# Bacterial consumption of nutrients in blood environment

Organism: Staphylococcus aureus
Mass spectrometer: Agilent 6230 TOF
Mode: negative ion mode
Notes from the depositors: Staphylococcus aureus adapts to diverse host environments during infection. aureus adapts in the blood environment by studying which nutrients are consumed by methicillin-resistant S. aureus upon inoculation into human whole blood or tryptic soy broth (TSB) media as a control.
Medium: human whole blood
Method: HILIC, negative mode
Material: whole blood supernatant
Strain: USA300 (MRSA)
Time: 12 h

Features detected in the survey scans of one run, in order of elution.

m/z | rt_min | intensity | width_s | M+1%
254.958 | 4.73 | 2.1e4 | 35 | -
334.930 | 4.73 | 1.4e4 | 27 | -
1021.613 | 4.73 | 1.1e4 | 6 | -
195.937 | 4.73 | 8.1e3 | 11 | -
224.044 | 4.73 | 7.7e3 | 10 | -
373.911 | 4.73 | 7.0e3 | 14 | -
356.908 | 4.75 | 1.5e4 | 24 | -
348.072 | 4.75 | 7.7e3 | 7 | -
389.124 | 4.77 | 1.7e4 | 22 | -
225.012 | 4.77 | 1.1e4 | 10 | -
174.075 | 4.77 | 1.0e4 | 11 | -
148.969 | 4.77 | 9.9e3 | 67 | -
1038.008 | 4.77 | 7.4e3 | 7 | -
337.928 | 4.77 | 6.3e3 | 29 | -
299.051 | 4.78 | 1.9e4 | 6 | -
308.098 | 4.78 | 1.5e4 | 17 | -
256.934 | 4.78 | 1.5e4 | 9 | -
174.016 | 4.78 | 1.2e4 | 12 | -
173.017 | 4.78 | 1.2e4 | 5 | -
230.006 | 4.78 | 1.1e4 | 12 | -
378.099 | 4.78 | 9.2e3 | 12 | -
111.016 | 4.78 | 6.5e3 | 5 | -
232.940 | 4.78 | 6.1e3 | 5 | -
252.021 | 4.80 | 1.5e4 | 17 | -
240.936 | 4.80 | 1.0e4 | 48 | -
268.010 | 4.80 | 1.0e4 | 5 | -
289.051 | 4.80 | 9.8e3 | 6 | -
432.893 | 4.80 | 8.2e3 | 17 | -
373.100 | 4.80 | 7.6e3 | 16 | -
318.925 | 4.80 | 7.1e3 | 21 | -
309.095 | 4.80 | 6.9e3 | 10 | -
217.011 | 4.82 | 3.2e4 | 9 | -
293.934 | 4.82 | 2.5e4 | 16 | -
195.022 | 4.82 | 1.4e4 | 6 | -
238.934 | 4.82 | 1.4e4 | 11 | -
270.058 | 4.82 | 1.3e4 | 15 | -
240.938 | 4.82 | 1.1e4 | 12 | -
401.113 | 4.82 | 1.0e4 | 9 | -
287.052 | 4.82 | 1.0e4 | 10 | -
286.138 | 4.82 | 1.0e4 | 13 | -
417.078 | 4.82 | 8.7e3 | 13 | -
310.095 | 4.82 | 7.9e3 | 13 | -
321.029 | 4.82 | 6.3e3 | 9 | -
346.076 | 4.83 | 1.3e4 | 16 | -
299.927 | 4.83 | 9.4e3 | 15 | -
88.039 | 4.83 | 9.1e3 | 11 | -
850.556 | 4.83 | 6.8e3 | 16 | -
171.002 | 4.83 | 6.0e3 | 11 | -
124.982 | 4.85 | 1.4e4 | 21 | -
339.060 | 4.85 | 1.1e4 | 22 | -
174.982 | 4.85 | 1.1e4 | 9 | -
255.043 | 4.85 | 9.2e3 | 12 | -
333.072 | 4.85 | 6.8e3 | 10 | -
266.079 | 4.87 | 3.4e4 | 7 | -
119.946 | 4.87 | 2.9e4 | 81 | -
235.957 | 4.87 | 2.4e4 | 25 | -
180.064 | 4.87 | 1.7e4 | 7 | -
407.148 | 4.87 | 1.6e4 | 7 | -
238.016 | 4.87 | 1.6e4 | 5 | -
383.127 | 4.87 | 1.6e4 | 10 | -
271.066 | 4.87 | 1.3e4 | 17 | -
121.944 | 4.87 | 1.0e4 | 84 | -
317.075 | 4.87 | 9.3e3 | 9 | -
209.037 | 4.88 | 3.1e4 | 5 | -
735.453 | 4.88 | 3.1e4 | 19 | 58
280.102 | 4.88 | 2.9e4 | 9 | -
461.214 | 4.88 | 2.8e4 | 11 | 36
341.116 | 4.88 | 2.7e4 | 6 | -
301.068 | 4.88 | 2.2e4 | 24 | -
176.047 | 4.88 | 1.7e4 | 27 | -
364.160 | 4.88 | 1.6e4 | 10 | -
278.123 | 4.88 | 1.5e4 | 5 | -
512.271 | 4.88 | 1.3e4 | 6 | -
306.023 | 4.88 | 1.2e4 | 11 | -
103.001 | 4.88 | 8.8e3 | 6 | -
633.325 | 4.88 | 7.6e3 | 6 | -
157.977 | 4.88 | 7.3e3 | 8 | -
282.061 | 4.88 | 7.3e3 | 14 | -
390.132 | 4.88 | 6.8e3 | 5 | -
410.163 | 4.88 | 6.8e3 | 9 | -
343.006 | 4.88 | 6.6e3 | 10 | -
241.055 | 4.88 | 6.5e3 | 5 | -
852.565 | 4.88 | 5.9e3 | 20 | -
275.087 | 4.90 | 2.6e4 | 6 | -
261.072 | 4.90 | 2.3e4 | 7 | -
392.121 | 4.90 | 2.3e4 | 6 | -
260.042 | 4.90 | 2.2e4 | 4 | -
231.023 | 4.90 | 1.9e4 | 5 | -
539.233 | 4.90 | 1.6e4 | 8 | -
231.095 | 4.90 | 1.3e4 | 5 | -
485.258 | 4.90 | 1.2e4 | 8 | -
426.232 | 4.90 | 1.0e4 | 9 | -
184.024 | 4.90 | 1.0e4 | 5 | -
210.072 | 4.90 | 1.0e4 | 10 | -
219.063 | 4.90 | 8.4e3 | 4 | -
201.045 | 4.90 | 7.5e3 | 10 | -
396.144 | 4.90 | 7.3e3 | 20 | -
349.161 | 4.90 | 7.2e3 | 7 | -
288.061 | 4.90 | 7.1e3 | 8 | -
298.077 | 4.90 | 6.0e3 | 16 | -
